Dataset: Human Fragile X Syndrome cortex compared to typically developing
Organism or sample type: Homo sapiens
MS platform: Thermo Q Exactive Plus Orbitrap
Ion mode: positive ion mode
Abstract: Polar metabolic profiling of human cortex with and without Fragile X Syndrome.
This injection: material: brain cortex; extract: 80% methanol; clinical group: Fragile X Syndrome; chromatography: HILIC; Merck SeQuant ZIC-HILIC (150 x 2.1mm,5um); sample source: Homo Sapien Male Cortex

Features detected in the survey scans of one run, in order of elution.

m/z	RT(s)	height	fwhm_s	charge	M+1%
141.139	521	2.6e5	34	-	-
79.042	521	2.6e5	20	-	-
766.928	521	2.2e5	8	-	-
830.671	521	2.0e5	14	-	-
250.093	521	1.7e5	20	-	-
270.108	521	1.6e5	14	-	-
159.149	521	1.4e5	16	-	-
175.071	521	1.2e5	11	-	-
104.075	522	5.5e5	17	-	-
184.061	522	4.5e5	34	-	-
261.108	522	3.6e5	23	-	-
346.047	522	3.4e5	14	-	-
712.004	522	3.1e5	13	-	-
128.071	522	1.7e5	44	-	-
179.048	523	6.4e5	21	-	-
104.082	523	2.2e5	8	-	-
104.061	523	1.9e5	10	-	-
104.064	523	1.8e5	20	-	-
315.142	523	1.6e5	25	-	-
80.050	525	5.5e5	23	-	-
185.111	525	5.2e5	8	-	-
266.123	525	2.3e5	24	-	-
233.059	525	2.2e5	23	-	-
491.156	525	2.0e5	14	-	-
91.029	525	1.6e5	10	-	-
205.118	525	1.4e5	11	-	-
747.717	526	2.3e5	20	-	-
513.139	526	2.2e5	14	-	-
211.056	526	1.8e5	28	-	-
184.045	528	2.6e5	23	-	-
395.160	528	1.9e5	20	-	-
150.067	528	1.1e5	21	-	-
427.105	529	3.2e5	16	-	-
766.853	529	2.5e5	33	-	-
184.095	529	2.5e5	17	-	-
150.027	529	1.2e5	183	-	-
117.038	529	1.1e5	23	-	-
184.087	531	5.3e5	24	-	-
104.075	531	4.8e5	8	-	-
766.621	531	4.5e5	8	-	-
222.029	531	3.5e5	21	-	-
252.107	531	3.4e5	20	-	-
98.024	531	2.1e5	20	-	-
423.074	531	2.0e5	13	-	-
996.300	531	2.0e5	10	-	-
242.059	531	1.7e5	11	-	-
162.022	531	1.6e5	24	-	-
104.077	531	1.6e5	8	-	-
212.212	531	1.1e5	52	-	-
140.126	531	1.0e5	11	-	-
183.992	532	2.8e5	20	-	-
906.094	532	2.5e5	13	-	-
453.100	532	2.5e5	13	-	-
381.102	532	1.6e5	14	-	-
175.071	532	1.1e5	7	-	-
664.606	533	3.8e5	23	-	-
254.019	533	2.8e5	23	-	-
320.036	533	2.4e5	16	-	-
425.198	533	1.6e5	10	-	-
148.065	535	6.4e5	17	-	-
189.098	535	4.6e5	18	-	-
766.698	535	4.2e5	10	-	-
148.068	535	3.3e5	16	-	-
421.110	535	2.7e5	20	-	-
166.063	535	2.7e5	21	-	-
89.043	535	1.8e5	27	-	-
148.049	535	1.8e5	24	-	-
84.047	535	1.8e5	18	-	-
101.060	535	1.1e5	8	-	-
766.542	536	3.7e5	6	-	-
340.027	536	1.9e5	34	-	-
221.113	536	1.6e5	20	-	-
715.223	536	1.4e5	11	-	-
199.041	536	1.4e5	23	-	-
317.083	536	1.2e5	23	-	-
766.388	536	1.1e5	14	-	-
906.187	536	1.1e5	34	-	-
246.156	538	6.5e5	28	-	-
184.099	538	5.1e5	21	-	-
560.079	538	4.6e5	27	-	-
131.034	538	4.6e5	23	-	-
70.029	538	4.1e5	25	-	-
156.070	538	3.3e5	8	-	-
302.134	538	1.4e5	20	-	-
285.119	539	5.3e5	26	-	-
76.040	539	3.1e5	20	-	-
470.143	539	2.0e5	21	-	-
138.055	539	2.0e5	50	-	-
81.045	539	1.7e5	26	-	-
269.211	539	1.5e5	59	-	-
345.077	539	1.4e5	18	-	-
203.175	539	1.4e5	8	-	-
380.105	539	1.1e5	11	-	-
95.061	540	6.5e5	21	-	-
149.057	540	5.2e5	20	-	-
276.166	540	4.5e5	26	-	-
711.790	540	3.6e5	11	-	-
148.052	540	3.1e5	25	-	-
831.007	540	2.5e5	16	-	-
706.080	540	1.7e5	14	-	-
